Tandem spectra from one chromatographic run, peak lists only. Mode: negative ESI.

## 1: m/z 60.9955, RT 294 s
44.007:285 60.998:999

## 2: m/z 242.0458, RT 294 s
61.988:999 124.005:12

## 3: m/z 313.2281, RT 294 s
59.018:666 61.986:333 71.013:999 72.999:333 74.983:333 81.043:333 83.050:666 89.027:666 91.027:333 100.079:333 113.018:333 114.054:333 116.075:666 124.011:333 128.034:333 130.086:333 133.013:333 138.032:333

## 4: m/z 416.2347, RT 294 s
114.018:500 124.000:500 144.056:500 145.061:500 148.068:999 160.029:500 190.066:500 197.057:500 208.058:500 220.075:500 224.086:500 257.123:500 328.175:500 342.199:500 354.240:500 372.191:500 386.202:999 398.199:500

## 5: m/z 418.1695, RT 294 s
61.988:81 79.956:161 82.961:69 102.944:69 110.023:69 123.062:69 124.007:999 141.018:69 151.108:69 171.046:69 171.863:69 173.090:69 194.117:161 238.061:81 250.016:81 255.081:81 360.062:161 386.213:81

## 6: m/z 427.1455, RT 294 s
59.014:500 61.989:500 85.009:500 113.021:500 115.025:500 124.008:500 127.025:500 141.066:999 145.038:500 154.036:500 157.028:500 185.058:500 187.040:500 197.045:500 205.049:500 217.081:999 247.091:999 337.104:999

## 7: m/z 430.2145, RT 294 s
42.002:103 74.007:103 94.063:103 113.034:103 124.010:103 126.053:103 127.050:103 128.033:999 141.066:207 157.025:103 158.092:517 172.113:207 199.078:413 216.105:207 225.132:310 288.129:207 334.228:207 370.247:207

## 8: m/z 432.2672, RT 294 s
45.993:54 59.009:27 61.989:999 113.021:27 124.007:54 128.039:54 143.049:27 158.102:27 170.093:27 179.044:27 192.082:27 198.057:27 199.053:27 210.088:27 213.077:27 272.085:54 306.081:54 430.211:81

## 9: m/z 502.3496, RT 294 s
61.988:999 71.010:137 79.991:137 105.015:137 119.043:137 120.008:137 124.007:319 125.002:137 135.027:137 154.059:137 177.004:137 183.079:137 198.037:137 201.108:137 206.067:137 221.974:160 252.071:160 458.179:160

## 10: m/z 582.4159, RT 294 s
61.988:856 94.962:856 115.024:856 119.971:999 124.005:999 124.137:856 126.010:856 130.087:856 141.056:856 155.099:856 156.035:856 157.000:856 185.093:856 187.993:856 206.002:856 207.018:999 467.327:999 502.236:999

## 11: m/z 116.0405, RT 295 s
41.999:999 59.011:90

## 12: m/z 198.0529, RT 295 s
41.999:135 59.011:116 60.016:135 65.991:116 77.025:116 79.961:675 86.037:116 94.983:135 97.039:116 98.019:135 99.077:116 106.983:135 111.007:135 112.011:405 113.051:135 114.061:135 124.008:999 138.023:405

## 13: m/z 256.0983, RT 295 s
42.005:41 57.975:41 59.012:48 60.015:48 63.967:41 69.024:41 79.957:330 80.963:96 93.972:41 106.980:96 114.054:96 124.005:644 136.005:145 138.023:999 154.014:48 166.018:96 220.154:48 228.931:48

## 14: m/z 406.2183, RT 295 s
72.993:250 79.956:250 94.036:214 95.050:214 112.038:250 124.010:999 128.031:250 155.046:500 179.115:250 185.085:250 197.130:250 209.043:250 223.110:250 225.048:250 226.071:500 241.126:250 277.157:250 344.174:250

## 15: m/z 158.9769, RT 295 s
59.015:999 60.996:181

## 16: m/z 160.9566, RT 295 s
43.019:21 55.018:10 57.034:10 59.014:141 60.993:999 71.001:10 72.968:190 85.030:10 101.058:10

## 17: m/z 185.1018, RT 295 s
57.035:428 58.005:428 59.010:500 60.994:999 65.011:428 67.023:428 69.030:500 72.973:500 85.030:428 90.006:428 95.051:428 101.058:428 114.061:500 116.957:428 140.035:428

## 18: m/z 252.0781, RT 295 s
43.020:428 59.019:500 72.012:428 74.002:500 79.955:500 80.971:999 102.048:500 106.981:999 108.027:428 109.029:428 114.061:500 124.010:428 127.053:500 143.086:428 167.142:428 180.072:428 186.088:428 209.000:428

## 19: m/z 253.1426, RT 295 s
42.003:44 45.000:51 57.971:44 59.011:153 68.995:44 72.006:44 72.991:999 81.049:51 93.048:51 110.072:204 115.099:51 116.069:51 127.080:51 154.057:51 155.085:51 191.111:51 209.132:51 235.080:51

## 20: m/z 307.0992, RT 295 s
59.016:500 71.019:500 72.991:500 75.006:428 79.953:428 83.009:428 85.013:500 87.010:428 93.068:428 94.042:428 95.013:428 97.046:428 101.028:428 103.041:428 145.034:500 187.055:500 217.048:500 247.058:999

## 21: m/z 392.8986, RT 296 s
59.018:999 69.034:285 79.957:285 94.983:285 116.961:285 121.064:285 143.973:285 151.032:285 155.025:285 156.980:333 158.023:285 167.017:285 198.894:285 201.058:285 217.042:333 238.844:333 248.975:666 303.015:333

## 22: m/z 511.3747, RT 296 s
42.001:15 59.016:70 61.986:18 74.998:15 83.012:15 95.047:15 113.025:15 114.058:15 156.991:35 175.026:15 184.894:15 207.030:18 225.168:18 328.182:18 367.268:18 433.298:18 451.328:999 455.284:70

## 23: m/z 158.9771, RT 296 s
57.035:13 59.015:999 60.994:196

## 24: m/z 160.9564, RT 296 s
59.015:126 60.993:999 71.015:16 72.969:168 85.029:24

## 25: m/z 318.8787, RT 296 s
59.016:333 61.990:999 95.024:666 96.957:285 98.024:285 99.902:285 100.045:285 101.007:333 112.037:285 114.106:285 116.948:285 124.993:285 126.905:285 131.940:285 142.056:333 158.962:999 219.057:333 220.885:666

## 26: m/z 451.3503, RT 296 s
42.000:285 87.009:666 124.005:333 144.070:333 164.068:333 172.097:333 224.174:333 225.156:999 243.114:333 244.090:333 309.218:333 333.222:666 334.182:333 351.234:333 367.268:999 405.198:333 433.321:999 449.200:333

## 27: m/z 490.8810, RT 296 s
59.016:492 60.995:140 72.972:140 78.919:140 83.054:140 87.005:140 119.976:140 130.062:140 141.014:140 156.988:819 171.072:140 196.925:140 238.855:164 294.905:492 336.813:164 366.818:164 451.326:999 473.227:164

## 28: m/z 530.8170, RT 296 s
61.996:135 71.992:116 78.914:271 116.960:116 118.976:116 134.939:116 156.984:135 160.949:116 173.956:116 187.080:116 190.054:116 234.088:116 236.861:999 252.888:116 296.921:135 334.845:271 471.272:135 487.251:271

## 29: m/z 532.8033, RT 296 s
59.019:333 80.920:333 99.009:285 156.988:333 158.989:285 182.054:285 200.053:285 201.058:285 225.046:285 236.135:285 236.866:999 238.855:333 270.844:333 292.830:666 334.838:666 336.836:666 390.797:666 408.756:333

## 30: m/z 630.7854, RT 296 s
61.987:214 141.014:250 145.046:214 156.989:250 198.906:214 211.067:214 254.967:214 284.038:214 315.143:214 328.819:214 334.835:500 336.839:500 390.800:999 408.756:250 432.824:500 434.794:500 488.772:250 570.197:250

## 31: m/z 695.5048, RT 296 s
116.957:500 142.051:428 156.993:500 158.969:999 202.102:428 294.220:428 324.190:428 334.807:428 337.807:428 367.096:428 395.878:500 399.813:428 432.827:428 435.829:428 436.234:428 436.707:428 472.744:500 473.738:500

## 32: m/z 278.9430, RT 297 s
42.000:250 59.017:999 70.032:214 75.007:214 79.962:250 80.919:214 82.975:214 89.026:214 106.980:214 107.994:214 113.989:214 123.012:214 125.009:214 134.927:214 137.084:214 141.014:214 154.084:214 192.053:214

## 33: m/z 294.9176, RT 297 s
59.014:999 60.021:10 71.014:10 74.971:10 78.919:10 90.024:10 94.980:12 98.946:24 100.083:10 114.057:12 115.066:12 132.940:12 156.988:12 167.050:12 170.895:24 188.903:12 238.860:24 279.082:12

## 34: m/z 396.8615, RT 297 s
59.013:477 69.000:14 72.968:14 98.950:48 113.025:16 116.975:16 130.938:16 156.993:48 158.992:32 198.900:16 201.024:80 217.009:16 236.120:16 236.859:999 237.097:16 254.877:16 277.076:32 334.830:16

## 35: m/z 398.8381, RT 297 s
42.001:17 59.013:61 59.987:17 60.993:17 72.967:20 87.009:20 98.949:40 100.958:20 113.031:20 116.957:20 156.982:20 201.032:20 203.024:40 236.140:40 236.864:999 238.858:199 254.870:20 292.823:81

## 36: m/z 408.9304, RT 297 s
41.006:285 41.998:285 59.011:999 72.996:285 108.010:285 112.988:285 124.041:285 126.064:285 127.041:285 156.996:999 159.855:285 173.112:285 177.047:285 180.066:285 229.093:333 236.861:666 238.855:333 311.144:333

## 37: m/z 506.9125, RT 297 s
59.014:666 72.974:285 87.011:333 127.041:285 156.989:999 191.067:285 201.094:285 213.110:285 229.116:285 235.173:285 238.094:285 254.942:285 272.076:285 310.787:285 402.149:333 408.134:333 409.216:333 447.292:333

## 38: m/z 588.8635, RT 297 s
59.014:200 60.995:67 113.875:57 116.958:57 122.978:57 156.988:782 158.987:57 170.976:57 174.108:57 229.116:57 236.861:57 258.990:57 294.907:999 297.044:57 314.138:57 392.878:716 393.220:67 451.314:67

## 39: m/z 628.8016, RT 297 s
60.990:87 61.990:87 111.057:87 116.958:87 124.004:87 156.993:204 160.948:87 177.043:87 181.007:87 236.859:102 268.716:87 278.938:204 294.905:306 326.835:102 334.835:999 392.897:102 432.813:599 504.743:102

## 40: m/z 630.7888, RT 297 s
61.002:171 112.979:171 114.982:200 116.957:171 156.996:400 202.046:171 238.862:200 292.828:200 328.814:200 334.840:999 336.836:400 390.800:599 408.739:200 432.810:599 434.820:200 488.769:200 506.734:200 524.726:200

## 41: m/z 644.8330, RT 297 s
59.013:999 114.985:428 116.960:500 156.991:999 160.948:428 249.086:428 294.902:500 334.843:500 350.865:999 351.018:428 358.727:428 360.790:428 385.868:500 392.878:500 414.773:500 432.792:500 434.785:500 448.833:500

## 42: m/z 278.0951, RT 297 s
78.995:286 79.956:666 80.968:286 85.031:286 87.045:286 94.982:333 106.987:333 109.040:286 111.005:286 116.081:286 117.016:333 119.050:333 124.011:333 125.004:333 126.059:286 163.038:333 180.072:999 218.020:333

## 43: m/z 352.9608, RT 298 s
59.015:999 59.985:10 156.989:157 253.087:10 255.236:21

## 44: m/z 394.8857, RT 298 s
59.014:999 60.990:15 61.988:15 72.993:15 75.962:15 100.972:18 114.977:72 156.987:264 158.987:54 196.929:18 197.096:18 198.894:36 240.860:18 252.844:18 270.853:18 294.907:18 296.874:18 335.023:18

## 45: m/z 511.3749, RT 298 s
41.998:26 59.014:84 60.995:11 83.048:11 84.998:11 96.007:11 98.023:11 114.057:13 118.958:11 126.903:11 156.993:13 217.005:39 225.153:13 333.227:13 367.281:13 433.324:26 451.325:999 451.821:13

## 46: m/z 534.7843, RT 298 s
59.014:70 114.977:70 124.015:70 141.013:280 156.989:350 196.982:70 217.011:70 236.866:140 238.862:140 239.001:70 292.821:140 294.822:140 294.957:140 334.843:140 336.836:280 338.926:140 374.763:999 451.331:496

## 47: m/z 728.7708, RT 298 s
59.012:749 69.014:214 72.973:214 116.961:500 117.957:214 122.089:214 156.986:250 334.830:500 336.831:250 390.811:250 432.827:500 434.808:749 488.778:999 506.768:500 530.785:500 532.788:500 586.738:500 630.708:250

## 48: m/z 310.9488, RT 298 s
59.016:999 115.081:16 124.008:13 140.031:13 151.087:13 156.995:47 163.080:13 169.092:13 176.044:13 177.047:13 183.005:13 194.080:13 197.039:13 200.049:13 274.895:13 293.114:13

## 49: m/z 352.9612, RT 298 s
59.015:999 156.989:149

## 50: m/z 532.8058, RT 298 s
59.011:78 63.947:66 78.956:66 79.955:66 128.961:78 141.014:155 156.991:155 236.129:78 236.859:999 238.855:233 238.992:78 292.828:388 334.843:977 336.841:310 365.205:78 390.797:233 407.121:78 432.815:155

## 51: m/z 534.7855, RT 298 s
59.015:123 141.021:82 156.989:419 158.969:41 236.866:206 238.855:123 240.855:41 240.962:82 292.828:82 294.820:82 294.957:123 312.782:41 334.845:82 336.828:242 338.791:41 338.977:41 374.774:999 392.785:41

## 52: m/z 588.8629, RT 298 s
59.016:138 156.991:999 236.866:40 292.823:20 293.983:20 294.900:792 330.892:40 334.825:40 336.836:20 339.205:40 374.774:40 390.808:20 392.883:440 428.866:20 434.808:20 437.047:20 467.266:20 497.262:20

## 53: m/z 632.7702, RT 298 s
141.018:188 156.987:313 240.960:125 278.917:188 294.970:125 305.120:125 334.837:188 336.833:313 338.939:188 374.768:774 376.904:188 390.788:188 392.799:250 410.764:125 432.801:125 434.814:188 436.818:125 472.753:999

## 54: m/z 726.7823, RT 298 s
59.017:89 60.993:76 114.979:177 116.059:76 141.016:76 156.991:266 158.960:89 160.944:89 236.851:89 334.832:354 374.776:89 432.806:999 472.731:89 530.795:544 570.687:89 572.737:89 602.728:89 628.772:89

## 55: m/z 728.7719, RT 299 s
60.995:365 114.977:365 156.991:365 158.962:182 238.862:182 334.837:365 336.846:182 370.828:182 390.799:547 432.818:730 434.797:912 488.769:999 508.757:182 530.792:365 532.765:365 533.135:182 568.818:182 586.762:547

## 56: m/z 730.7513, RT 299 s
59.012:108 156.986:216 338.933:324 374.776:216 376.901:216 390.799:324 392.869:216 432.818:216 434.806:539 436.924:216 472.750:999 474.879:216 488.781:431 490.781:539 532.781:216 570.730:539 588.738:216 668.706:216

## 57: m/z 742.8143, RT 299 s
59.016:333 72.966:285 114.016:285 114.982:333 116.951:333 124.010:285 144.987:285 156.986:666 158.964:285 294.902:666 338.941:333 350.863:333 392.877:999 434.797:666 448.860:666 472.722:333 490.846:333 546.840:333

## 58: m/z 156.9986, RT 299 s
59.016:999

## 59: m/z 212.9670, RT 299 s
59.014:999

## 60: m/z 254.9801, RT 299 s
59.014:999

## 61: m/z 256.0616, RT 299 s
59.014:999 60.018:419 62.047:11 64.974:11 79.957:99 80.967:37 124.008:529 125.072:25 125.955:11 127.101:11 132.047:11 136.015:25 137.984:25 155.982:11 156.995:11 166.013:128 220.148:25 228.940:12

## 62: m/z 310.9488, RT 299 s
59.014:999 60.019:10 83.050:10 114.057:10 115.039:10 124.013:10 156.995:20 166.013:10

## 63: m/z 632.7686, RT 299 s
114.980:56 141.024:56 156.993:168 278.929:112 294.963:112 334.838:280 336.836:168 338.929:168 350.863:112 352.874:112 374.769:434 376.907:224 390.808:112 392.814:168 432.813:168 434.826:112 472.747:999 535.130:112

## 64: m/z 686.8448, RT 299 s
45.994:15 59.018:17 95.973:15 114.973:17 156.989:95 294.902:288 338.926:17 376.896:17 392.872:999 434.815:17 464.833:17 472.759:17 489.350:17 490.856:186 532.769:17 588.827:17 627.164:17 643.218:17

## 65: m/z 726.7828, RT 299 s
59.019:79 60.990:79 114.977:158 116.954:158 156.989:532 158.973:158 160.944:158 294.914:79 334.838:238 370.829:158 376.910:79 392.883:317 432.801:999 490.859:158 504.743:79 524.768:79 530.782:492 610.697:79

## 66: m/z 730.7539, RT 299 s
59.015:89 156.995:355 158.968:89 336.823:177 338.926:177 376.899:266 392.805:177 432.813:177 434.800:266 436.907:355 472.747:999 474.870:444 488.788:177 490.778:657 532.798:177 534.785:177 570.718:788 588.731:177

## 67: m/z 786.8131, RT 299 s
59.011:44 156.993:89 294.900:67 350.868:67 376.918:22 390.797:22 392.875:417 394.869:111 434.824:22 448.842:531 489.310:22 490.847:375 491.847:22 492.848:209 546.818:999 588.830:140 590.827:230 644.798:317

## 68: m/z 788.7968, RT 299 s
59.014:41 156.986:41 158.985:41 334.838:61 352.858:41 392.878:102 394.880:102 432.819:259 448.854:81 450.848:102 490.853:122 492.860:176 530.789:999 546.808:142 548.815:280 590.827:61 628.766:281 646.798:61

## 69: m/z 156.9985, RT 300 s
59.016:999

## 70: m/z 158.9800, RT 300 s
59.014:999 60.993:129

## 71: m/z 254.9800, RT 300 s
59.014:999

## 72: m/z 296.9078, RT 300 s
59.014:999 60.993:20 114.982:25

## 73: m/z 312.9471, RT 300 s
59.013:999 61.018:26 71.020:30 72.995:26 74.990:26 80.963:26 83.050:26 87.011:26 89.026:91 91.025:30 101.024:91 113.019:30 117.075:61 119.030:61 156.986:61 158.992:30 179.051:30 253.096:61

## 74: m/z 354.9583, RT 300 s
59.015:999 60.993:41 114.980:167 156.989:186

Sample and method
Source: Haliotis discus hannai
Acquired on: ABI Sciex 5600 TripleTOF
Study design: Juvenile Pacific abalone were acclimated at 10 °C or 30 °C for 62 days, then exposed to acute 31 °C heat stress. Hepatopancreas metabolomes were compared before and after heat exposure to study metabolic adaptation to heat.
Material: hepatopancreas
Method: negative ion mode, HILIC
Acclimation: 30 °C for 62 days
Treatment: 31 °C acute heat for 3 hours
Sample: heat exposure: group H exposure to 31°C for 3hours
Data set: Metabolomics Adaptation of Juvenile Pacific Abalone Haliotis discus hannai to Heat Stress
Accession: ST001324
